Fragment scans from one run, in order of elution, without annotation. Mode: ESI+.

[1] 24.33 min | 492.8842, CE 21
# Mass	rel. int.
102.128	100
158.964	66
492.885	37
440.813	17
390.231	16
334.168	16
289.766	15
80.991	15
288.924	14

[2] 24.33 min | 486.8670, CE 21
# Mass	rel. int.
203.085	100
126.995	24
152.915	21
103.065	20
280.177	19
62.950	17
98.884	16

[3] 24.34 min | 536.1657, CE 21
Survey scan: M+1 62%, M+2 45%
# Mass	rel. int.
536.165	100
299.063	54
478.901	36
333.134	36
457.319	34
336.361	32

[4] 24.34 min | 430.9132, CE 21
# Mass	rel. int.
203.085	100
158.964	60
98.984	31
208.953	22
139.932	19
74.891	18
201.891	18
56.984	18
100.929	16
239.186	16

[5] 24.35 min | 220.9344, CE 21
# Mass	rel. int.
90.977	100
203.085	72
157.832	17
58.003	16
165.055	15
97.870	14
149.182	14
130.869	14
191.115	14
66.037	13

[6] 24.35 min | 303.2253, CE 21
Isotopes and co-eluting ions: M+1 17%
# Mass	rel. int.
102.128	100
202.066	79
119.062	44
291.184	41

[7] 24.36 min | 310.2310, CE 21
# Mass	rel. int.
310.231	100
207.186	54
125.107	21
130.008	18
270.057	18
70.047	16
214.752	16

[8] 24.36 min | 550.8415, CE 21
# Mass	rel. int.
158.964	100
60.020	95
69.795	91
59.727	88
218.139	86
117.605	83

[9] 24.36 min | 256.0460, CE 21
# Mass	rel. int.
256.046	100
194.009	66
129.152	6

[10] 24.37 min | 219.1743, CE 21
# Mass	rel. int.
219.174	100
203.085	44
88.985	7
48.975	6

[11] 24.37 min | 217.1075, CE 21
# Mass	rel. int.
217.106	100
173.081	21
155.071	9
80.948	8
123.060	7

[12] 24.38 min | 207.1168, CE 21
# Mass	rel. int.
207.117	100
125.107	61
133.167	40

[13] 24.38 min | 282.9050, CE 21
# Mass	rel. int.
282.905	100
108.009	51
53.050	51
69.052	51
217.151	51

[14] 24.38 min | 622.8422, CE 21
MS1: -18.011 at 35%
# Mass	rel. int.
81.960	100
136.993	92
371.456	88
523.432	81
179.913	80
267.309	78

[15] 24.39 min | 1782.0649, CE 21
# Mass	rel. int.
970.012	100
345.469	86
1744.365	86
633.108	80
223.657	77
232.400	71
374.358	70

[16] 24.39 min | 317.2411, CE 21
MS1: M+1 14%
# Mass	rel. int.
102.128	100
50.003	41
98.984	37
292.216	36

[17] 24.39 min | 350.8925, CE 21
# Mass	rel. int.
203.085	100
350.892	36
171.158	15
68.953	15

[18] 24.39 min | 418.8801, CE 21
# Mass	rel. int.
335.696	100
418.879	100
282.905	100
170.981	91

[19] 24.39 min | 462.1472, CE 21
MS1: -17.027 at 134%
# Mass	rel. int.
203.085	100
61.416	21
122.652	21
139.568	20
108.923	20
133.700	19
69.536	19
141.383	19
152.713	18
103.672	17

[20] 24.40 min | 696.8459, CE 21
# Mass	rel. int.
158.964	100
665.026	57
88.920	55
122.046	50
115.033	49
84.966	42

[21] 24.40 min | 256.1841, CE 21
# Mass	rel. int.
256.184	100
194.009	11
80.970	1
100.856	1

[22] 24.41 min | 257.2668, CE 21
# Mass	rel. int.
257.267	100
193.803	9
148.926	7

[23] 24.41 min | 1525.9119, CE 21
# Mass	rel. int.
1283.463	100
275.464	88
421.749	79
494.262	76
178.249	75
1506.934	74
982.161	72
167.296	71
553.403	70
277.066	65

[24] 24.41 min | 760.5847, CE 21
# Mass	rel. int.
203.085	100
184.073	82
299.060	78
760.583	57
355.070	41
417.036	36
359.027	31
301.060	31
281.051	28
221.085	26

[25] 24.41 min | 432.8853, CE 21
# Mass	rel. int.
319.359	100
346.898	95
377.050	92
111.097	92
149.071	85

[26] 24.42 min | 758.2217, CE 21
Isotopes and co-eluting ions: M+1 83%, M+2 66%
# Mass	rel. int.
758.222	100
299.062	37
359.029	19
203.086	18
503.108	17
355.070	16
415.037	15
429.089	15
281.051	14
184.073	9

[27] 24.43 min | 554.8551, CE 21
# Mass	rel. int.
554.856	100
497.197	67
158.964	65
549.002	65
324.938	58
74.984	55
79.058	53
72.050	49

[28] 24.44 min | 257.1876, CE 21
# Mass	rel. int.
257.188	100
52.034	10
238.254	10

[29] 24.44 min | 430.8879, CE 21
# Mass	rel. int.
202.077	100
158.964	50
98.984	22
137.839	16
267.307	16
143.108	15
230.001	15

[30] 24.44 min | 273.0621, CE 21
# Mass	rel. int.
202.078	100
203.084	20
73.044	15
50.895	14

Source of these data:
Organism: Homo sapiens; human cytomegalovirus
MS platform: Thermo Orbitrap Exploris 240
Study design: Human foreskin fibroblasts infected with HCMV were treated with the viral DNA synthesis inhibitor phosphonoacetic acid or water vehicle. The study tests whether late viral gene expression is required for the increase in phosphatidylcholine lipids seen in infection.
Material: cultured primary fibroblast cells
Dose: 100 ug/mL
Strain: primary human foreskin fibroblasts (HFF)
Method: positive mode, reversed phase C18
Treatment: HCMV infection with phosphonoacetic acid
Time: 72 hours post infection
Title: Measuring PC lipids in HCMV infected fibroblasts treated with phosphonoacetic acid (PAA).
